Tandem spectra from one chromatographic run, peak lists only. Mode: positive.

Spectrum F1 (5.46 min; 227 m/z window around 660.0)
<peaks>
55.0546 / 0.17
59.0607 / 0.16
81.0774 / 0.20
83.0931 / 0.15
97.0682 / 0.18
100.1156 / 0.57
111.0442 / 0.21
182.1542 / 0.24
196.1699 / 0.23
198.1855 / 0.25
227.1756 / 0.40
249.1575 / 1.00
599.4022 / 0.30
621.3838 / 0.27
</peaks>

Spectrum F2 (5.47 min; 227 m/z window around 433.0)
<peaks>
55.0546 / 0.23
59.0607 / 0.03
83.0931 / 0.07
100.1155 / 0.35
102.1301 / 0.04
196.1697 / 0.07
198.1853 / 0.06
209.1650 / 0.04
210.1490 / 0.05
227.1754 / 1.00
228.1791 / 0.13
249.1574 / 0.35
250.1611 / 0.04
395.2154 / 0.06
</peaks>

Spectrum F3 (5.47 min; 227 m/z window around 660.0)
<peaks>
59.0607 / 0.16
81.0773 / 0.21
83.0932 / 0.16
95.0536 / 0.15
97.0682 / 0.18
100.1156 / 0.54
111.0442 / 0.20
182.1542 / 0.24
196.1698 / 0.24
198.1855 / 0.27
227.1756 / 0.41
249.1575 / 1.00
599.4018 / 0.26
621.3837 / 0.24
</peaks>

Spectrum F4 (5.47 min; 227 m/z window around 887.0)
<peaks>
85.0352 / 0.38
91.0594 / 0.34
91.0627 / 0.25
111.0441 / 0.24
112.8958 / 0.24
136.0620 / 0.33
142.9386 / 0.59
145.0498 / 0.34
152.0568 / 0.28
158.9127 / 0.27
164.9208 / 1.00
180.1748 / 0.46
180.8944 / 0.40
196.8689 / 0.25
</peaks>

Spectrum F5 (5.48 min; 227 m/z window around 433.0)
<peaks>
55.0546 / 0.25
81.0773 / 0.03
83.0931 / 0.07
100.1155 / 0.37
102.1302 / 0.03
196.1697 / 0.07
198.1853 / 0.06
209.1650 / 0.05
210.1491 / 0.05
227.1755 / 1.00
228.1791 / 0.13
249.1574 / 0.35
250.1609 / 0.05
395.2154 / 0.05
</peaks>

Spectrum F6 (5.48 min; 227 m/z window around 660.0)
<peaks>
81.0774 / 0.23
83.0932 / 0.18
85.0353 / 0.15
91.0596 / 0.17
97.0683 / 0.19
100.1156 / 0.58
111.0443 / 0.20
182.1543 / 0.21
196.1698 / 0.23
198.1855 / 0.27
227.1757 / 0.39
249.1576 / 1.00
599.4015 / 0.26
621.3840 / 0.29
</peaks>

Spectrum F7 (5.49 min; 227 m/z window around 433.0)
<peaks>
55.0546 / 0.23
79.0591 / 0.03
81.0773 / 0.03
83.0931 / 0.07
100.1155 / 0.35
196.1697 / 0.06
198.1854 / 0.07
209.1651 / 0.04
210.1490 / 0.05
227.1755 / 1.00
228.1791 / 0.12
249.1574 / 0.34
250.1610 / 0.04
395.2155 / 0.06
</peaks>

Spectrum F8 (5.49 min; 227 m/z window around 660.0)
<peaks>
59.0607 / 0.15
81.0773 / 0.23
83.0931 / 0.18
91.0595 / 0.15
97.0682 / 0.19
100.1156 / 0.62
111.0442 / 0.19
182.1542 / 0.23
196.1699 / 0.25
198.1855 / 0.27
227.1757 / 0.41
249.1575 / 1.00
599.4019 / 0.29
621.3837 / 0.28
</peaks>

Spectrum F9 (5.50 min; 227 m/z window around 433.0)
<peaks>
55.0546 / 0.23
81.0773 / 0.03
83.0931 / 0.07
100.1155 / 0.34
102.1302 / 0.03
196.1697 / 0.07
198.1853 / 0.07
209.1650 / 0.04
210.1490 / 0.04
227.1754 / 1.00
228.1791 / 0.12
249.1574 / 0.37
250.1610 / 0.05
395.2154 / 0.06
</peaks>

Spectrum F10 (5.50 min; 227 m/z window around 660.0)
<peaks>
55.0546 / 0.17
81.0774 / 0.21
83.0932 / 0.23
91.0596 / 0.18
97.0683 / 0.23
100.1156 / 0.76
111.0443 / 0.24
182.1542 / 0.25
196.1699 / 0.28
198.1856 / 0.30
227.1756 / 0.44
249.1577 / 1.00
599.4023 / 0.29
621.3843 / 0.25
</peaks>

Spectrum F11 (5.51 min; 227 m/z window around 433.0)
<peaks>
55.0546 / 0.23
59.0607 / 0.03
83.0931 / 0.07
100.1156 / 0.37
102.1302 / 0.03
196.1698 / 0.08
198.1855 / 0.07
209.1651 / 0.04
210.1491 / 0.05
227.1755 / 1.00
228.1792 / 0.13
249.1575 / 0.37
250.1610 / 0.05
395.2155 / 0.06
</peaks>

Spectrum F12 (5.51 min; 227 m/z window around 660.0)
<peaks>
55.0546 / 0.15
81.0774 / 0.18
83.0932 / 0.19
91.0595 / 0.16
97.0682 / 0.20
100.1156 / 0.60
111.0442 / 0.18
182.1541 / 0.19
196.1700 / 0.25
198.1854 / 0.26
227.1756 / 0.41
249.1576 / 1.00
599.4019 / 0.27
621.3844 / 0.24
</peaks>

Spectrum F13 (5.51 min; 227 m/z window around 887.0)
<peaks>
85.0353 / 0.31
91.0595 / 0.36
91.0628 / 0.33
97.0319 / 0.23
111.0443 / 0.38
127.0391 / 0.30
136.0619 / 0.30
142.9387 / 0.75
145.0498 / 0.23
164.9208 / 1.00
167.0560 / 0.24
180.1750 / 0.58
180.8949 / 0.52
196.1695 / 0.31
</peaks>

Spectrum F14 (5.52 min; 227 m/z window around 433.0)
<peaks>
55.0546 / 0.25
81.0773 / 0.03
83.0931 / 0.08
100.1156 / 0.37
102.1302 / 0.04
196.1698 / 0.08
198.1854 / 0.07
209.1650 / 0.04
210.1492 / 0.05
227.1755 / 1.00
228.1792 / 0.13
249.1574 / 0.36
250.1610 / 0.05
395.2153 / 0.06
</peaks>

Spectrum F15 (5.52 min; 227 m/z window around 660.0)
<peaks>
55.0546 / 0.18
81.0774 / 0.17
83.0932 / 0.19
97.0682 / 0.20
100.1156 / 0.64
111.0443 / 0.20
182.1544 / 0.24
196.1698 / 0.35
198.1855 / 0.34
227.1757 / 0.46
249.1576 / 1.00
250.1611 / 0.18
599.4025 / 0.29
621.3842 / 0.31
</peaks>

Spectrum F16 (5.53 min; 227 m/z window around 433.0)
<peaks>
55.0546 / 0.24
59.0607 / 0.03
83.0931 / 0.08
100.1156 / 0.36
102.1301 / 0.04
196.1698 / 0.08
198.1854 / 0.07
209.1651 / 0.04
210.1491 / 0.04
227.1755 / 1.00
228.1792 / 0.13
249.1575 / 0.36
250.1610 / 0.05
395.2155 / 0.05
</peaks>

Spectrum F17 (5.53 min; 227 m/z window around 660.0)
<peaks>
55.0546 / 0.18
81.0773 / 0.19
83.0931 / 0.17
91.0595 / 0.16
97.0682 / 0.19
100.1156 / 0.60
111.0442 / 0.17
182.1542 / 0.25
196.1699 / 0.26
198.1854 / 0.33
227.1756 / 0.44
249.1576 / 1.00
599.4019 / 0.30
621.3835 / 0.30
</peaks>

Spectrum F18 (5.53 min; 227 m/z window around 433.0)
<peaks>
55.0546 / 0.24
81.0773 / 0.03
83.0931 / 0.07
100.1156 / 0.37
102.1302 / 0.04
196.1698 / 0.09
198.1854 / 0.08
209.1650 / 0.05
210.1492 / 0.04
227.1755 / 1.00
228.1792 / 0.13
249.1575 / 0.37
250.1611 / 0.04
395.2156 / 0.05
</peaks>

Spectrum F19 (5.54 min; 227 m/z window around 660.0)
<peaks>
55.0546 / 0.19
81.0774 / 0.20
83.0932 / 0.20
91.0595 / 0.20
97.0683 / 0.23
100.1156 / 0.65
111.0442 / 0.25
182.1542 / 0.26
196.1699 / 0.31
198.1855 / 0.35
227.1757 / 0.39
249.1577 / 1.00
599.4022 / 0.29
621.3840 / 0.30
</peaks>

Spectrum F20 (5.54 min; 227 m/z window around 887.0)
<peaks>
85.0354 / 0.33
91.0596 / 0.27
91.0627 / 0.38
99.0476 / 0.24
126.0554 / 0.25
136.0620 / 0.67
142.9388 / 0.68
145.0500 / 0.24
158.9127 / 0.25
164.9209 / 1.00
180.1749 / 0.74
180.8949 / 0.52
196.1702 / 0.24
348.0700 / 0.43
</peaks>

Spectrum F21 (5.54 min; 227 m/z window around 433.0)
<peaks>
55.0546 / 0.23
83.0932 / 0.08
97.0682 / 0.03
100.1156 / 0.35
102.1302 / 0.03
196.1698 / 0.09
198.1855 / 0.08
209.1651 / 0.05
210.1492 / 0.03
227.1756 / 1.00
228.1792 / 0.13
249.1576 / 0.35
250.1612 / 0.05
395.2156 / 0.05
</peaks>

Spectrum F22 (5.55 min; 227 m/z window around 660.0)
<peaks>
55.0546 / 0.16
81.0774 / 0.17
83.0932 / 0.18
91.0595 / 0.17
97.0683 / 0.19
100.1156 / 0.57
111.0442 / 0.21
182.1543 / 0.21
196.1699 / 0.30
198.1855 / 0.33
227.1756 / 0.42
249.1576 / 1.00
599.4025 / 0.32
621.3839 / 0.34
</peaks>

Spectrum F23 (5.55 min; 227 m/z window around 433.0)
<peaks>
55.0546 / 0.24
79.0591 / 0.03
83.0931 / 0.07
100.1155 / 0.35
102.1301 / 0.04
196.1698 / 0.09
198.1854 / 0.08
209.1649 / 0.04
210.1490 / 0.04
227.1755 / 1.00
228.1791 / 0.13
249.1574 / 0.35
250.1610 / 0.04
395.2153 / 0.05
</peaks>

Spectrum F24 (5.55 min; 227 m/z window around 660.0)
<peaks>
55.0546 / 0.19
81.0773 / 0.20
83.0931 / 0.26
91.0595 / 0.19
97.0683 / 0.24
100.1156 / 0.71
111.0442 / 0.26
182.1543 / 0.28
196.1698 / 0.36
198.1854 / 0.39
227.1756 / 0.45
249.1575 / 1.00
599.4014 / 0.30
621.3842 / 0.31
</peaks>

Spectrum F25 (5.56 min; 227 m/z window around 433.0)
<peaks>
55.0546 / 0.26
81.0773 / 0.03
83.0931 / 0.08
100.1156 / 0.38
102.1302 / 0.04
196.1697 / 0.09
198.1854 / 0.09
209.1651 / 0.04
210.1491 / 0.04
227.1755 / 1.00
228.1792 / 0.14
249.1575 / 0.34
250.1611 / 0.05
395.2155 / 0.05
</peaks>

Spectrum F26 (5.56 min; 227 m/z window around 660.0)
<peaks>
55.0546 / 0.23
81.0774 / 0.19
83.0931 / 0.22
91.0596 / 0.21
97.0683 / 0.23
100.1156 / 0.70
111.0443 / 0.22
182.1543 / 0.27
196.1699 / 0.36
198.1855 / 0.44
227.1757 / 0.42
249.1576 / 1.00
599.4021 / 0.33
621.3840 / 0.35
</peaks>

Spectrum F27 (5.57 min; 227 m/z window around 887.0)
<peaks>
72.0810 / 0.21
85.0353 / 0.36
91.0596 / 0.33
91.0628 / 0.37
97.0320 / 0.23
112.8958 / 0.27
136.0621 / 0.39
142.9388 / 0.57
158.9129 / 0.21
164.9208 / 1.00
180.1749 / 0.31
180.8951 / 0.40
196.1701 / 0.24
348.0702 / 0.27
</peaks>

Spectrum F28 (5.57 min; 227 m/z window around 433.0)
<peaks>
55.0546 / 0.21
81.0773 / 0.03
83.0931 / 0.07
100.1156 / 0.32
102.1302 / 0.04
196.1698 / 0.10
198.1855 / 0.10
209.1651 / 0.05
210.1492 / 0.03
227.1755 / 1.00
228.1792 / 0.14
249.1575 / 0.35
250.1611 / 0.05
395.2155 / 0.04
</peaks>

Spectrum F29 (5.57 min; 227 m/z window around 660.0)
<peaks>
55.0546 / 0.17
81.0774 / 0.16
83.0932 / 0.19
91.0596 / 0.20
97.0683 / 0.20
100.1156 / 0.65
111.0443 / 0.20
182.1543 / 0.23
196.1699 / 0.34
198.1855 / 0.41
227.1756 / 0.46
249.1576 / 1.00
599.4021 / 0.38
621.3840 / 0.39
</peaks>

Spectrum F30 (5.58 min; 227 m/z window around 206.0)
<peaks>
53.0390 / 0.02
55.0546 / 0.17
59.0607 / 0.06
73.0761 / 0.05
81.0773 / 0.02
83.0931 / 0.10
97.0682 / 0.03
100.1155 / 1.00
101.1178 / 0.06
198.1853 / 0.03
</peaks>

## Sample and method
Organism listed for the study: Air samples (PM2.5)
Instrument: Q Exactive HF-X
Study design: Nontarget LC-HRMS analysis of polar organic compounds in PM2.5 air samples collected in the Maldives. The run set includes field samples, blanks, a diluted standard reference material series and batch samples.
Preparation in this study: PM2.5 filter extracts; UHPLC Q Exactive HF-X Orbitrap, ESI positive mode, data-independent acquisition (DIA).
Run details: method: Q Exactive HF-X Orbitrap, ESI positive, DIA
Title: MCOH LC-Orbitrap HRMS ESI+ POC Dataset
Accession: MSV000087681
